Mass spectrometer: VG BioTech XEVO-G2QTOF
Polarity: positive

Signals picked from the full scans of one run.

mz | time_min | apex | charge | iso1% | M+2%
171.140 | 6.34 | 1.7e2 | - | - | -
505.193 | 6.34 | 1.6e2 | - | - | -
209.155 | 6.34 | 1.4e2 | - | - | -
135.114 | 6.34 | 1.2e2 | - | - | -
534.347 | 6.35 | 4.9e2 | 1 | 38 | -
978.561 | 6.35 | 3.3e2 | - | - | -
451.258 | 6.35 | 2.1e2 | - | - | -
1015.532 | 6.35 | 1.5e2 | - | - | -
110.021 | 6.35 | 4.4e2 | - | - | -
454.263 | 6.35 | 3.4e2 | - | - | -
977.561 | 6.35 | 2.2e2 | - | - | -
123.078 | 6.35 | 1.8e2 | - | - | -
169.981 | 6.35 | 1.7e2 | - | - | -
472.281 | 6.36 | 2.3e2 | - | - | -
552.246 | 6.36 | 1.3e2 | - | - | -
527.239 | 6.36 | 3.2e2 | 1 | 30 | -
977.543 | 6.36 | 2.4e2 | - | - | -
425.309 | 6.36 | 2.0e2 | - | - | -
436.259 | 6.36 | 1.4e2 | - | - | -
648.363 | 6.36 | 1.3e2 | - | - | -
169.124 | 6.37 | 1.6e2 | - | - | -
185.149 | 6.37 | 1.3e2 | - | - | -
184.992 | 6.37 | 1.2e2 | - | - | -
567.232 | 6.38 | 1.8e2 | - | - | -
648.342 | 6.38 | 3.2e2 | - | - | -
470.272 | 6.38 | 3.0e2 | - | - | -
975.555 | 6.38 | 2.5e2 | - | - | -
293.211 | 6.39 | 2.5e2 | - | - | -
976.531 | 6.39 | 1.4e2 | - | - | -
188.955 | 6.39 | 1.4e2 | - | - | -
434.238 | 6.41 | 3.1e2 | - | - | -
530.311 | 6.41 | 2.1e2 | - | - | -
265.156 | 6.41 | 1.6e2 | - | - | -
128.950 | 6.41 | 1.5e2 | - | - | -
147.929 | 6.41 | 1.4e2 | - | - | -
455.271 | 6.41 | 1.4e2 | - | - | -
568.231 | 6.41 | 1.4e2 | - | - | -
533.230 | 6.42 | 3.8e2 | - | - | -
417.240 | 6.42 | 3.2e2 | - | - | -
415.227 | 6.42 | 2.6e2 | - | - | -
149.930 | 6.42 | 1.7e2 | - | - | -
171.146 | 6.42 | 1.2e2 | - | - | -
158.002 | 6.43 | 1.6e2 | - | - | -
186.979 | 6.43 | 1.4e2 | - | - | -
533.333 | 6.43 | 2.7e2 | - | - | -
405.285 | 6.43 | 1.2e2 | - | - | -
435.248 | 6.44 | 3.3e2 | - | - | -
409.305 | 6.44 | 2.2e2 | - | - | -
534.234 | 6.44 | 1.4e2 | - | - | -
209.155 | 6.45 | 1.5e2 | - | - | -
295.229 | 6.45 | 1.3e2 | - | - | -
285.187 | 6.45 | 1.2e2 | - | - | -
423.285 | 6.45 | 2.6e2 | - | - | -
127.039 | 6.46 | 2.0e2 | - | - | -
837.442 | 6.46 | 1.4e2 | - | - | -
265.168 | 6.46 | 1.3e2 | - | - | -
1077.018 | 6.46 | 1.5e2 | - | - | -
533.215 | 6.46 | 2.8e2 | - | - | -
246.151 | 6.46 | 1.8e2 | - | - | -
170.093 | 6.46 | 1.6e2 | - | - | -
701.326 | 6.46 | 1.5e2 | - | - | -
158.000 | 6.46 | 1.5e2 | - | - | -
239.163 | 6.46 | 1.2e2 | - | - | -
139.988 | 6.46 | 1.2e2 | - | - | -
441.303 | 6.47 | 3.0e2 | 1 | 40 | -
184.988 | 6.47 | 2.3e2 | - | - | -
504.289 | 6.47 | 1.8e2 | - | - | -
407.301 | 6.47 | 1.8e2 | - | - | -
224.167 | 6.47 | 1.3e2 | - | - | -
113.017 | 6.47 | 1.3e2 | - | - | -
409.311 | 6.47 | 2.5e2 | - | - | -
451.267 | 6.47 | 1.5e2 | - | - | -
147.931 | 6.47 | 1.3e2 | - | - | -
440.289 | 6.47 | 1.3e2 | - | - | -
211.169 | 6.48 | 1.2e2 | - | - | -
443.319 | 6.48 | 2.1e2 | - | - | -
439.298 | 6.48 | 2.0e2 | - | - | -
199.177 | 6.48 | 1.5e2 | - | - | -
283.175 | 6.48 | 1.3e2 | - | - | -
782.392 | 6.48 | 1.7e2 | - | - | -
393.317 | 6.48 | 1.6e2 | - | - | -
112.518 | 6.48 | 1.2e2 | - | - | -
765.366 | 6.48 | 1.2e2 | - | - | -
691.377 | 6.49 | 1.8e2 | - | - | -
425.305 | 6.49 | 4.6e2 | - | - | -
709.380 | 6.49 | 2.3e2 | - | - | -
171.147 | 6.49 | 1.2e2 | - | - | -
457.294 | 6.50 | 2.0e2 | - | - | -
295.224 | 6.50 | 1.8e2 | - | - | -
469.266 | 6.50 | 2.3e2 | - | - | -
553.249 | 6.51 | 5.0e2 | - | - | -
125.096 | 6.51 | 1.7e2 | - | - | -
590.279 | 6.51 | 1.3e2 | - | - | -
535.353 | 6.52 | 1.9e2 | - | - | -
517.229 | 6.52 | 1.9e2 | - | - | -
588.274 | 6.52 | 1.8e2 | - | - | -
515.201 | 6.52 | 1.2e2 | - | - | -
417.242 | 6.52 | 5.0e2 | 1 | 44 | -
437.272 | 6.52 | 4.0e2 | - | - | -
527.240 | 6.52 | 3.8e2 | - | - | -
284.613 | 6.52 | 1.9e2 | - | - | -
554.246 | 6.52 | 1.8e2 | - | - | -
535.236 | 6.53 | 5.0e2 | - | - | -
265.159 | 6.53 | 4.7e2 | - | - | -
923.528 | 6.53 | 2.4e2 | - | - | -
609.210 | 6.53 | 2.3e2 | - | - | -
257.192 | 6.53 | 1.2e2 | - | - | -
959.566 | 6.53 | 1.2e2 | 1 | 87 | -
183.140 | 6.54 | 1.2e2 | - | - | -
516.327 | 6.57 | 4.0e2 | - | - | -
509.230 | 6.57 | 3.3e2 | 1 | 36 | -
489.311 | 6.57 | 3.0e2 | - | - | -
111.521 | 6.57 | 2.9e2 | - | - | -
514.313 | 6.57 | 1.9e2 | - | - | -
171.135 | 6.57 | 1.4e2 | - | - | -
532.314 | 6.57 | 1.3e2 | - | - | -
171.143 | 6.58 | 1.6e2 | - | - | -
158.004 | 6.58 | 1.3e2 | - | - | -
169.975 | 6.59 | 2.6e2 | - | - | -
153.129 | 6.59 | 2.3e2 | - | - | -
186.954 | 6.59 | 1.7e2 | - | - | -
532.334 | 6.59 | 1.5e2 | - | - | -
530.301 | 6.59 | 1.3e2 | - | - | -
433.242 | 6.59 | 3.7e2 | - | - | -
90.507 | 6.60 | 2.6e2 | - | - | -
454.266 | 6.60 | 2.4e2 | - | - | -
128.951 | 6.60 | 2.3e2 | - | - | -
112.519 | 6.60 | 1.9e2 | - | - | -
449.229 | 6.60 | 1.8e2 | - | - | -
160.096 | 6.60 | 1.4e2 | - | - | -
171.149 | 6.60 | 1.4e2 | - | - | -
184.987 | 6.60 | 2.9e2 | - | - | -
295.221 | 6.60 | 1.9e2 | - | - | -
163.037 | 6.60 | 1.5e2 | - | - | -
285.179 | 6.60 | 1.4e2 | - | - | -
525.233 | 6.60 | 1.2e2 | - | - | -
567.219 | 6.61 | 1.3e2 | - | - | -
269.194 | 6.61 | 1.2e2 | - | - | -
365.142 | 6.61 | 4.2e2 | - | - | -
111.520 | 6.61 | 3.1e2 | - | - | -
439.288 | 6.61 | 3.0e2 | 1 | 46 | -
139.112 | 6.61 | 2.0e2 | - | - | -
269.187 | 6.61 | 1.4e2 | - | - | -
267.189 | 6.61 | 1.3e2 | - | - | -
130.967 | 6.62 | 2.9e2 | - | - | -
439.282 | 6.62 | 2.8e2 | - | - | -
223.988 | 6.62 | 1.9e2 | - | - | -
125.094 | 6.62 | 1.6e2 | - | - | -
567.229 | 6.62 | 1.6e2 | - | - | -
148.061 | 6.62 | 1.4e2 | - | - | -
453.256 | 6.62 | 5.1e2 | - | - | -
415.219 | 6.62 | 1.2e2 | - | - | -
110.019 | 6.63 | 4.7e2 | - | - | -
169.083 | 6.63 | 3.6e2 | - | - | -
186.980 | 6.63 | 1.3e2 | - | - | -
142.123 | 6.64 | 2.8e2 | - | - | -
147.928 | 6.64 | 1.6e2 | - | - | -
130.050 | 6.64 | 1.6e2 | - | - | -
125.097 | 6.64 | 1.3e2 | - | - | -
569.241 | 6.64 | 2.4e2 | - | - | -
509.230 | 6.64 | 1.8e2 | - | - | -
223.983 | 6.64 | 1.2e2 | - | - | -
516.332 | 6.64 | 2.8e2 | - | - | -
527.191 | 6.64 | 2.0e2 | - | - | -
636.367 | 6.64 | 1.3e2 | - | - | -
435.258 | 6.65 | 4.9e2 | - | - | -
454.270 | 6.65 | 3.4e2 | - | - | -
487.281 | 6.65 | 3.3e2 | - | - | -
514.317 | 6.65 | 3.3e2 | 1 | 50 | -
169.977 | 6.65 | 2.9e2 | - | - | -
506.314 | 6.65 | 2.2e2 | - | - | -
293.192 | 6.65 | 1.9e2 | - | - | -
153.129 | 6.65 | 1.7e2 | - | - | -
527.243 | 6.65 | 1.7e2 | - | - | -
295.227 | 6.65 | 1.5e2 | - | - | -
486.297 | 6.65 | 1.5e2 | - | - | -
112.516 | 6.65 | 1.4e2 | - | - | -
188.954 | 6.65 | 1.2e2 | - | - | -
507.214 | 6.65 | 3.1e2 | - | - | -
293.215 | 6.65 | 2.0e2 | - | - | -
171.142 | 6.65 | 1.7e2 | - | - | -
512.305 | 6.65 | 1.2e2 | - | - | -
285.187 | 6.66 | 3.3e2 | - | - | -
488.295 | 6.66 | 3.1e2 | - | - | -
265.163 | 6.66 | 1.6e2 | - | - | -
535.227 | 6.66 | 1.3e2 | - | - | -
836.440 | 6.66 | 1.3e2 | - | - | -
110.021 | 6.66 | 2.4e2 | - | - | -
381.128 | 6.66 | 2.1e2 | - | - | -
182.983 | 6.66 | 1.2e2 | - | - | -
553.227 | 6.67 | 1.6e2 | - | - | -
553.247 | 6.67 | 1.5e2 | - | - | -
489.303 | 6.67 | 2.1e2 | - | - | -
381.141 | 6.67 | 2.0e2 | - | - | -
224.163 | 6.67 | 2.0e2 | - | - | -
186.957 | 6.67 | 1.6e2 | - | - | -
516.313 | 6.67 | 1.2e2 | - | - | -
454.260 | 6.68 | 3.0e2 | - | - | -
285.181 | 6.68 | 2.4e2 | - | - | -
90.503 | 6.68 | 1.6e2 | - | - | -
